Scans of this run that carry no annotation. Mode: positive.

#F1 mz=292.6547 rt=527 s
BEGIN PEAKS
184.0732;100
136.9305;43
112.9887;38
198.9691;34
104.1066;33
240.0993;30
192.9554;29
180.9577;27
154.9443;27
118.9172;23
222.9972;22
162.9464;19
250.1632;18
166.0589;18
208.0035;18
277.2208;18
135.9220;18
240.0282;17
END PEAKS

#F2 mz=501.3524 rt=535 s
BEGIN PEAKS
501.3532;100
184.0732;37
443.2503;34
459.2430;31
445.2679;23
104.1057;22
499.3671;19
124.9985;13
339.2848;13
120.9605;11
185.0775;11
154.9427;11
192.9547;10
433.1987;10
240.1016;10
498.3430;9
136.9333;9
451.2140;9
END PEAKS

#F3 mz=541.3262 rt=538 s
BEGIN PEAKS
485.2613;100
104.1053;24
146.9803;17
339.2864;15
486.2630;8
184.0713;7
504.3441;4
433.2605;4
415.2440;3
475.2078;3
511.7912;3
340.2997;3
441.2362;2
541.3262;2
240.0959;2
451.2722;2
361.2714;2
457.2033;2
END PEAKS

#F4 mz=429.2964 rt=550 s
BEGIN PEAKS
429.2987;100
273.2183;23
319.1918;21
173.1362;15
427.2803;14
105.0679;13
104.1032;13
355.2231;12
133.0963;12
189.1607;12
271.2078;11
254.2054;10
338.2015;10
349.8262;10
268.2253;10
219.0530;10
415.1494;10
240.1945;9
END PEAKS

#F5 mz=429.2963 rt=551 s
BEGIN PEAKS
429.2966;100
255.2103;38
427.1955;24
217.2012;24
215.1818;23
356.2194;23
201.1693;21
203.1801;20
174.1427;19
135.0188;18
257.2288;18
178.1685;17
355.2203;17
427.2942;17
319.1880;17
385.2073;17
175.1186;16
163.1063;16
END PEAKS

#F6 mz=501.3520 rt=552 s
BEGIN PEAKS
501.3504;100
433.2592;95
415.2502;67
451.2693;58
499.3355;46
397.2414;34
416.2486;28
452.2749;28
434.2609;26
189.1640;20
398.2474;19
482.3427;14
145.1029;11
417.2740;10
448.7169;10
443.2532;10
459.2339;10
484.3188;10
END PEAKS

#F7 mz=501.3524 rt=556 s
BEGIN PEAKS
415.2481;100
433.2619;99
501.3570;93
451.2719;57
499.3413;36
397.2418;33
416.2572;29
398.2430;25
434.2707;19
339.2940;12
341.2899;10
461.2522;10
239.1901;10
251.1904;9
452.2771;9
457.3132;9
238.2246;9
376.0480;9
END PEAKS

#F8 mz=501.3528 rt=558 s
BEGIN PEAKS
433.2624;100
451.2708;71
415.2511;64
501.3544;58
397.2393;38
499.3453;34
416.2555;26
434.2641;22
452.2794;20
499.3387;20
398.2499;18
240.0942;13
341.2348;10
479.2608;10
435.2777;10
498.3512;9
203.1744;9
321.2073;9
END PEAKS

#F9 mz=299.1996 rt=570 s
BEGIN PEAKS
184.0713;100
162.9467;66
136.9301;59
145.0987;56
154.9417;55
192.9558;42
104.1082;37
210.9672;35
118.9215;34
112.9895;31
131.0009;26
135.1217;24
228.9762;24
121.0963;22
236.9791;22
127.1133;21
143.0890;20
180.9577;20
END PEAKS

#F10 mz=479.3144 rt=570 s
BEGIN PEAKS
341.3031;100
479.3124;30
342.3062;14
310.3062;13
229.1963;11
339.2816;11
175.1467;10
464.2505;9
155.0122;9
187.1546;8
119.0861;8
203.1759;7
423.3591;7
267.2660;7
442.2273;6
263.0679;6
380.2006;6
436.2876;6
END PEAKS

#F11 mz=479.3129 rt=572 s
BEGIN PEAKS
341.3053;100
479.3132;33
310.3128;17
342.3083;10
177.1580;10
267.2679;9
149.1310;9
229.1987;9
477.2922;9
355.9388;8
125.0016;8
141.0488;8
312.9266;8
341.2509;8
175.1488;8
165.0881;8
219.1679;8
246.9720;7
END PEAKS

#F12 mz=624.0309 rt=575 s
BEGIN PEAKS
622.0288;100
540.0057;12
477.9883;6
558.0175;5
475.9916;4
624.0337;4
393.9693;4
415.9683;3
455.9882;3
541.0087;3
413.9746;2
END PEAKS

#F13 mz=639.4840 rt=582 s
BEGIN PEAKS
339.2183;100
357.2315;76
340.2231;42
375.2395;28
321.2098;23
341.2033;22
639.4822;19
322.2150;15
376.2473;11
578.3372;11
358.2337;10
450.6756;10
408.2727;10
145.0983;9
359.2369;9
527.2850;9
139.1057;9
189.1312;8
END PEAKS

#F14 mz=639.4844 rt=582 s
BEGIN PEAKS
339.2164;100
357.2289;77
358.2313;44
340.2215;28
639.4860;25
321.2118;21
184.0749;14
459.2162;13
542.2492;13
543.2713;12
454.6853;11
341.1998;11
637.4245;10
596.3489;10
504.1591;10
284.8913;10
198.9387;10
139.1479;9
END PEAKS

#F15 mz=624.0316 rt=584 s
BEGIN PEAKS
622.0286;100
540.0043;13
477.9890;7
558.0155;4
624.0331;4
393.9731;4
455.9867;4
475.9977;3
END PEAKS

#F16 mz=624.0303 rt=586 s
BEGIN PEAKS
622.0289;100
540.0052;12
477.9901;5
558.0140;4
393.9698;3
475.9912;3
455.9883;2
END PEAKS

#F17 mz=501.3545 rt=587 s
BEGIN PEAKS
501.3501;100
192.0477;16
439.0775;12
353.1792;12
198.9574;11
380.0806;11
499.3524;11
377.1877;10
404.3373;10
120.0845;10
298.0710;10
163.1192;10
339.1259;10
368.1285;10
477.2950;10
302.2258;9
163.1421;9
246.9316;9
END PEAKS

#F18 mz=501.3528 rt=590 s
BEGIN PEAKS
501.3519;100
192.0480;29
149.0129;21
499.3552;21
499.3224;19
323.2129;18
353.1624;15
355.2130;15
463.3121;15
119.0833;14
404.1252;14
385.0476;14
481.3257;14
118.0669;13
245.0992;13
139.1198;13
248.9623;13
262.2874;13
END PEAKS

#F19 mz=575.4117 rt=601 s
BEGIN PEAKS
575.4125;100
184.0765;32
535.2619;18
511.4969;17
364.1035;16
423.1234;16
433.1674;16
169.0853;15
398.0708;15
295.1234;14
424.7218;14
417.2897;14
501.2369;14
453.3457;14
190.1618;14
205.1140;14
144.9977;14
301.1404;14
END PEAKS

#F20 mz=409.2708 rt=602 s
BEGIN PEAKS
112.9981;100
169.0251;55
315.1604;25
313.2062;15
284.1287;14
337.2032;10
148.1202;10
285.1235;9
332.9568;9
184.0719;8
317.1688;8
91.0504;8
333.0875;8
151.0240;8
340.1860;8
342.2448;8
123.0402;8
320.9699;8
END PEAKS

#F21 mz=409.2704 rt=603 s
BEGIN PEAKS
169.0251;100
112.9998;63
291.2184;14
339.9880;14
291.1579;13
174.0881;12
297.9991;11
333.2467;11
361.2799;10
251.9232;9
306.8975;9
144.0622;9
107.0860;9
350.9818;9
94.9895;9
159.1221;9
372.0801;9
137.1270;9
END PEAKS

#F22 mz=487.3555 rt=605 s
BEGIN PEAKS
487.3600;100
322.2762;18
427.3032;17
485.3567;17
313.2757;16
315.3645;15
402.0476;14
242.9262;13
350.9966;13
466.2269;12
266.1275;12
324.9148;12
190.0410;12
248.1122;12
292.9733;12
334.0468;12
173.1306;12
363.9212;12
END PEAKS

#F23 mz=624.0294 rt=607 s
BEGIN PEAKS
622.0286;100
540.0060;11
558.0159;5
477.9881;4
624.0314;3
475.9933;3
455.9846;3
393.9682;2
351.9569;2
END PEAKS

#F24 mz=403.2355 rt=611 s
BEGIN PEAKS
188.1046;100
373.1915;69
403.2358;65
345.1607;45
374.2036;39
228.1383;36
213.1149;34
389.2141;30
174.0910;30
387.2026;29
173.0836;28
216.1358;26
215.1283;26
388.2148;24
203.1219;23
189.1107;21
202.1254;21
347.1788;20
END PEAKS

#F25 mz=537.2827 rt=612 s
BEGIN PEAKS
537.2847;100
509.2897;42
510.2964;18
522.2576;13
437.2676;10
511.2873;10
451.2167;9
465.0737;9
508.2516;8
439.2777;7
175.1452;7
423.2489;7
251.1055;7
336.9085;7
449.2298;7
422.2410;7
494.2671;7
439.0775;7
END PEAKS

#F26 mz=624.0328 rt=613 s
BEGIN PEAKS
622.0291;100
540.0060;11
477.9890;5
475.9911;5
558.0173;4
393.9698;4
624.0320;2
455.9861;2
351.9609;2
END PEAKS

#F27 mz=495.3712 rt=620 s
BEGIN PEAKS
322.3455;100
340.3542;51
323.3536;46
303.1826;39
267.1622;38
285.1760;36
163.1523;20
184.0750;18
447.2095;16
462.2539;15
489.2433;15
393.2096;15
493.3347;15
304.1860;14
59.9340;14
126.0989;14
430.1531;14
439.1568;14
END PEAKS

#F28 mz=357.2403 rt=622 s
BEGIN PEAKS
317.1777;100
335.1909;52
357.2393;26
187.0759;21
268.1638;21
314.2077;19
318.1816;19
332.2156;16
251.1876;16
286.1777;14
97.9644;13
303.1857;13
285.1720;12
304.1960;11
333.2138;11
301.2020;11
175.1503;11
239.1288;10
END PEAKS

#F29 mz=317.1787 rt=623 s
BEGIN PEAKS
317.1772;100
109.0984;11
261.1186;10
105.0660;10
279.1250;8
128.9858;8
119.0163;8
167.0357;7
231.0923;7
262.1182;7
110.9747;7
185.0443;7
190.0530;6
97.9657;6
133.0328;6
124.9880;5
245.1041;5
135.0652;5
END PEAKS

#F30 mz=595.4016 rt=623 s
BEGIN PEAKS
317.1784;100
335.1885;50
318.1816;24
336.1935;6
319.1859;5
301.2018;4
341.1810;2
END PEAKS

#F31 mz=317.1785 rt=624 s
BEGIN PEAKS
317.1776;100
110.9748;21
221.0847;11
261.1189;9
143.0835;8
173.1361;8
203.0715;8
109.1007;8
154.0293;7
167.0360;7
297.1429;7
315.1647;7
168.0407;6
291.1227;6
207.1028;6
56.0663;6
209.1470;6
314.1959;5
END PEAKS

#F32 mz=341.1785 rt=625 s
BEGIN PEAKS
341.1794;100
335.1893;46
317.1818;40
318.1862;31
251.0940;27
110.9741;18
301.1989;17
109.0989;14
104.9966;13
205.0504;13
321.1960;12
336.2008;12
261.1264;12
149.1300;11
218.1089;11
211.0886;10
259.7988;10
97.9691;10
END PEAKS

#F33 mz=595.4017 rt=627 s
BEGIN PEAKS
317.1775;100
335.1889;61
318.1812;20
336.1903;17
301.2014;8
319.1848;3
353.2011;3
341.1797;2
337.1911;2
337.2502;2
317.2843;2
321.1763;2
107.0851;2
317.2434;2
END PEAKS

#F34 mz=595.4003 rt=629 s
BEGIN PEAKS
317.1779;100
335.1888;54
318.1826;17
336.1909;15
319.1820;4
341.1770;4
462.2664;3
301.1981;3
353.2119;2
320.2505;2
337.2492;2
339.1962;2
END PEAKS

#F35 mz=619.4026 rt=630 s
BEGIN PEAKS
341.1794;100
540.0050;56
558.0174;29
477.9908;27
455.9857;16
475.9915;14
413.9766;13
342.1797;12
393.9713;12
301.2011;9
415.9725;9
541.0041;8
359.1909;8
351.9630;7
331.9533;7
317.1757;7
601.4324;6
343.1867;5
END PEAKS

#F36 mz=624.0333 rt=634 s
BEGIN PEAKS
622.0295;100
540.0064;13
477.9908;5
558.0158;5
455.9861;4
475.9955;4
413.9768;3
393.9723;3
415.9733;3
624.0324;2
END PEAKS

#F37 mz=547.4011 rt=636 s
BEGIN PEAKS
311.1891;100
293.1775;64
329.1998;25
312.1940;18
294.1801;12
545.3994;8
330.1992;8
317.1801;4
547.4023;3
545.3550;2
184.0704;2
313.2000;2
END PEAKS

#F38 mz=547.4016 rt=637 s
BEGIN PEAKS
311.1889;100
293.1783;67
329.2001;36
312.1909;18
294.1801;17
330.2029;5
295.1850;4
313.1956;4
545.3913;3
335.1900;2
END PEAKS

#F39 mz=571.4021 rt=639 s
BEGIN PEAKS
317.1791;100
335.1880;38
336.1921;15
318.1792;13
277.2019;9
295.2064;8
237.2202;6
568.4300;6
319.1789;5
311.1910;5
95.0823;5
219.2104;5
509.2670;4
135.1152;4
163.1533;4
320.2123;4
318.2220;4
569.3471;4
END PEAKS

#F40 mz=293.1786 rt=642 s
BEGIN PEAKS
293.1772;100
251.1670;65
135.1150;34
245.1087;32
216.1060;27
167.0418;26
261.1768;25
198.1257;24
251.1308;24
135.0606;23
129.0595;23
215.0511;22
195.0395;21
97.1035;20
132.0888;20
223.1043;20
209.0866;20
242.1637;20
END PEAKS

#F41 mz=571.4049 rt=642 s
BEGIN PEAKS
317.1773;100
335.1900;75
237.2243;19
295.2087;14
313.2145;12
319.1984;11
336.1905;10
318.1813;10
331.2278;10
569.3844;9
111.0795;8
261.0578;8
535.4165;8
277.2049;8
293.1835;8
553.4156;8
353.2059;7
535.4043;7
END PEAKS

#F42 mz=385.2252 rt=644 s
BEGIN PEAKS
311.1887;100
329.1954;90
293.1776;59
294.1793;33
343.1905;28
315.1881;26
341.1743;23
203.0130;21
312.1923;20
95.0881;19
259.0646;18
299.0064;18
308.1398;18
265.0701;18
152.9992;18
185.0534;17
278.1464;17
339.2226;17
END PEAKS

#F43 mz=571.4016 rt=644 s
BEGIN PEAKS
317.1778;100
335.1857;57
318.1845;36
311.1891;18
555.4145;12
299.2010;11
249.1006;9
509.3073;8
278.1995;8
121.1008;8
319.1916;8
495.3106;8
135.1128;8
331.1905;8
128.0216;8
307.1938;8
104.1033;8
325.0978;8
END PEAKS

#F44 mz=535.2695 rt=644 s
BEGIN PEAKS
535.2681;100
507.2706;14
293.1763;10
506.2281;10
311.1870;8
447.2207;7
508.2706;7
509.2969;7
434.2493;7
326.1680;6
240.0715;5
275.1242;5
317.1800;5
294.1942;5
329.2267;5
348.2205;5
177.1607;5
207.1772;5
END PEAKS

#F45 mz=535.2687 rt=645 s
BEGIN PEAKS
535.2679;100
507.2762;22
435.2566;13
311.1897;12
293.1734;8
294.1793;6
449.2256;6
461.2256;6
508.2808;6
509.2806;6
335.1939;6
436.2594;6
448.2260;5
299.1923;5
463.2870;5
279.2495;5
465.2312;5
533.3489;5
END PEAKS

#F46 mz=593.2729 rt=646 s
BEGIN PEAKS
593.2747;100
341.1729;24
534.2568;20
533.2574;19
343.1912;15
184.0746;11
311.1880;11
317.1774;9
519.2093;8
325.1619;7
327.1650;7
461.2226;7
277.2145;7
409.3675;7
347.1073;7
235.1722;6
460.3007;6
403.6575;6
END PEAKS

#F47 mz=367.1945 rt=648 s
BEGIN PEAKS
367.1943;100
281.1798;11
231.0648;11
192.0487;8
187.1413;8
277.1100;7
299.1917;7
149.0290;7
317.1993;7
149.0641;7
139.0091;6
191.0339;6
131.0182;6
227.0681;6
341.2336;6
163.0417;6
223.0630;6
209.0455;6
END PEAKS

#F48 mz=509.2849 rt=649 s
BEGIN PEAKS
509.2882;100
367.1932;42
272.0974;10
119.0842;9
311.1919;8
368.2000;8
378.9796;7
354.3735;7
385.1808;6
221.0374;6
137.1481;6
467.3388;6
197.0041;6
215.0600;6
315.7855;6
130.9180;6
134.1094;6
184.9425;5
END PEAKS

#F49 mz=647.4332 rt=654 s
BEGIN PEAKS
367.1948;100
343.1938;45
368.1972;26
361.2041;10
344.1969;9
369.2028;5
385.2074;5
327.2152;3
351.2177;2
362.2061;2
629.4472;2
END PEAKS

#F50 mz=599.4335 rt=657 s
BEGIN PEAKS
337.2047;100
319.1940;81
338.2075;24
320.1984;14
355.2157;10
543.3398;8
104.1043;3
321.2000;3
303.2164;3
339.2076;3
397.3673;3
321.2316;2
END PEAKS

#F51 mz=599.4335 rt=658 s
BEGIN PEAKS
337.2048;100
319.1948;89
320.1973;20
338.2075;18
543.3386;13
355.2156;9
146.9822;4
104.1057;3
339.2103;3
397.3682;2
321.2148;2
356.2186;2
544.3531;2
303.2181;2
END PEAKS

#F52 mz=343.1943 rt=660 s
BEGIN PEAKS
337.2038;100
319.1939;83
343.1927;41
338.2072;24
320.1948;17
321.2301;12
303.2178;10
339.2340;10
323.1811;9
341.1950;8
339.2013;8
171.0283;7
143.0107;7
193.0500;7
221.0802;7
287.2348;7
169.1009;7
325.2028;7
END PEAKS

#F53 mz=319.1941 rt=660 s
BEGIN PEAKS
319.1933;100
317.1767;12
110.9745;11
119.0865;9
161.1368;8
163.1523;8
98.9737;6
133.0970;6
303.2082;6
195.0738;6
221.0864;6
175.1504;6
211.0916;6
115.9722;5
251.1152;5
97.9688;5
165.1296;5
167.0713;5
END PEAKS

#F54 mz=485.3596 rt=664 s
BEGIN PEAKS
485.3593;100
483.3774;5
483.3284;3
367.1918;3
327.2112;2
337.2074;2
163.1420;2
343.1843;2
338.2102;2
131.0013;2
203.1492;2
301.1267;2
388.2294;2
161.0650;2
249.1321;2
319.1979;2
105.0620;2
346.9849;2
END PEAKS

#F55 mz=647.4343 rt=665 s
BEGIN PEAKS
367.1942;100
369.2093;79
370.2133;24
343.1930;22
368.1964;21
344.1964;5
387.2264;5
361.1995;4
173.1283;4
327.2201;4
645.4233;3
385.2014;3
629.4444;3
388.2229;3
630.4505;2
337.2055;2
105.0681;2
319.1952;2
END PEAKS

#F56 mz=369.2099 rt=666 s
BEGIN PEAKS
369.2107;100
367.1918;36
194.0567;16
95.0823;15
341.1937;14
97.9662;13
197.0438;13
176.0355;11
271.1227;11
278.1231;11
219.0665;10
235.0959;10
279.1336;9
313.1523;9
311.9561;9
184.0368;8
320.2118;8
311.0007;8
END PEAKS

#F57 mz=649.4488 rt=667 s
BEGIN PEAKS
369.2099;100
367.1942;68
370.2123;28
368.1978;22
343.1938;15
371.2116;8
387.2201;7
373.2115;6
349.2144;6
361.2049;6
353.2257;5
327.2181;4
328.2256;4
351.2127;4
629.4372;3
337.2701;3
344.2000;3
386.1957;3
END PEAKS

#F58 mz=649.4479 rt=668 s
BEGIN PEAKS
369.2109;100
367.1931;75
370.2125;29
343.1920;24
368.1985;22
327.2134;13
387.2177;8
353.2304;7
349.2037;6
344.2006;5
345.2016;5
371.2054;4
647.4402;4
629.4459;4
321.2224;4
385.2043;4
369.3362;4
373.2121;4
END PEAKS

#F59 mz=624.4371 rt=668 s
BEGIN PEAKS
622.0283;100
343.1937;26
540.0056;16
361.2064;7
477.9890;7
344.1966;6
558.0148;6
455.9878;5
541.0082;4
415.9731;4
393.9677;4
413.9707;2
475.9946;2
331.9532;2
347.1881;2
311.9481;2
END PEAKS

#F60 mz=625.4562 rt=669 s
BEGIN PEAKS
622.0293;100
343.1928;50
623.0313;45
361.2048;20
540.0054;13
344.1978;11
605.4501;8
321.2274;6
413.9807;6
477.9861;6
331.9519;5
349.2115;5
541.0099;4
362.2081;4
455.9867;4
558.0128;3
475.9961;3
415.9734;3
END PEAKS

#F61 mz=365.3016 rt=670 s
BEGIN PEAKS
337.2038;100
319.1930;78
338.2070;17
320.1954;14
339.2083;9
355.2085;7
365.3029;6
177.0230;6
179.1450;6
345.2332;6
97.0976;5
153.0190;5
131.0064;5
357.1419;5
245.1087;5
97.9684;5
110.9753;5
168.0052;5
END PEAKS

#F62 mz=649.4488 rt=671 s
BEGIN PEAKS
369.2108;100
367.1934;42
370.2118;32
343.1926;22
387.2241;10
368.1974;8
371.2094;8
629.4573;6
327.2121;5
361.2055;5
373.2130;5
329.2133;5
353.2226;4
119.0856;4
649.4438;4
344.1986;4
337.2011;4
630.4512;4
END PEAKS

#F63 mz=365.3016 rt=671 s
BEGIN PEAKS
337.2054;100
319.1953;58
320.1935;14
338.2088;13
355.2183;9
110.9734;8
341.1972;7
165.0032;7
179.1424;7
323.1751;6
340.1992;5
224.0658;5
111.9840;4
185.0670;4
259.9914;4
306.2111;4
155.0123;4
179.0228;4
END PEAKS

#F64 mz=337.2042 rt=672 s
BEGIN PEAKS
337.2041;100
319.1910;86
170.9961;58
185.0097;41
198.9978;30
156.9791;28
187.0059;27
130.9976;25
169.0319;25
331.2172;24
155.0095;24
152.9772;20
221.0758;20
128.9802;19
110.9760;19
177.0238;18
139.0032;18
184.9872;18
END PEAKS

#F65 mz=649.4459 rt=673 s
BEGIN PEAKS
369.2083;100
343.1943;39
367.1958;32
370.2129;31
345.2017;21
368.1948;14
361.1995;14
387.2183;12
353.2333;11
349.2110;10
327.2102;9
468.2986;9
245.2303;8
344.1943;7
467.8084;7
169.9973;7
203.1765;7
186.0740;7
END PEAKS

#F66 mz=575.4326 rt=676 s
BEGIN PEAKS
337.2038;100
319.1938;93
338.2051;38
320.1935;33
355.2105;21
331.2155;15
339.2089;14
257.2437;11
158.0776;10
301.2117;9
295.1945;9
319.2370;7
540.7237;7
573.4153;7
313.2015;7
398.8258;6
465.1083;6
568.8429;6
END PEAKS

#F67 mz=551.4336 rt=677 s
BEGIN PEAKS
313.2048;100
331.2151;74
295.1940;64
485.3568;31
314.2076;22
303.7368;20
296.1940;19
411.3856;16
257.2455;16
99.0489;14
277.0257;12
285.7355;11
328.0903;11
235.1234;11
282.2709;10
481.2558;10
224.0628;10
258.2443;10
END PEAKS

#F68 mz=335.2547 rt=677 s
BEGIN PEAKS
313.2030;100
295.1931;88
331.2159;77
335.2547;27
174.9847;22
257.2491;22
285.2244;15
176.9965;14
170.9933;14
332.2184;14
296.1923;13
319.1968;11
123.1198;11
153.0170;11
294.2352;11
287.0693;11
288.1494;10
333.2027;10
END PEAKS

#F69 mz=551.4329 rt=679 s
BEGIN PEAKS
313.2063;100
331.2146;76
295.1930;54
257.2463;23
332.2163;18
296.1963;15
258.2505;13
485.3541;13
314.2086;10
376.3941;9
451.2591;8
293.1094;7
303.2424;7
514.2914;7
462.2797;7
96.0863;7
156.0373;7
369.2317;7
END PEAKS

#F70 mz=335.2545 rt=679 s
BEGIN PEAKS
313.2036;100
331.2155;54
295.1944;50
314.2057;34
335.2541;28
332.2187;18
315.2142;15
293.1846;12
193.1256;11
296.1971;11
133.1063;9
265.1738;9
164.1478;9
175.0030;9
199.0203;9
175.0768;9
105.0049;8
183.0311;8
END PEAKS

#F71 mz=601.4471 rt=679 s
BEGIN PEAKS
345.2086;100
363.2199;40
346.2130;34
343.1925;14
337.2087;13
325.2147;10
364.2237;10
303.2240;8
319.1929;8
344.1959;8
321.2318;7
361.2022;7
599.4016;6
347.2155;6
345.4000;5
302.2114;5
349.1991;5
321.1943;5
END PEAKS

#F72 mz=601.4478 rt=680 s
BEGIN PEAKS
345.2082;100
363.2185;45
346.2116;38
337.2037;9
301.2103;7
364.2227;7
361.2116;6
146.9830;6
343.1941;5
325.2075;5
344.2127;5
344.1909;5
382.2418;5
321.2312;5
332.0821;4
239.2353;4
319.1935;4
303.2139;4
END PEAKS

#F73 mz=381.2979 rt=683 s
BEGIN PEAKS
313.2036;100
331.2166;75
295.1928;67
296.1932;27
360.2463;26
297.2306;24
314.2067;18
363.2184;18
342.2322;15
184.9940;14
187.0706;13
349.2278;12
315.2077;12
215.1067;11
335.2137;10
278.1566;9
332.2188;9
183.1901;9
END PEAKS

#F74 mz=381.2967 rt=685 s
BEGIN PEAKS
295.1939;100
331.2127;87
313.2036;83
360.2425;40
332.2125;25
314.2083;23
342.2378;20
315.2137;17
296.1961;17
245.1492;16
265.1803;16
317.1940;15
297.2217;15
211.0943;14
279.2159;14
343.1990;14
207.0884;13
279.1663;12
END PEAKS

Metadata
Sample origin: Mus musculus
Acquired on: maXis
Preparation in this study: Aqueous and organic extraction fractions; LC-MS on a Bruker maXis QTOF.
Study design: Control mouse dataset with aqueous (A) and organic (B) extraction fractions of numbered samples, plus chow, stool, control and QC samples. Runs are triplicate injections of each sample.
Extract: aqueous
Title: Mouse dataset
Repository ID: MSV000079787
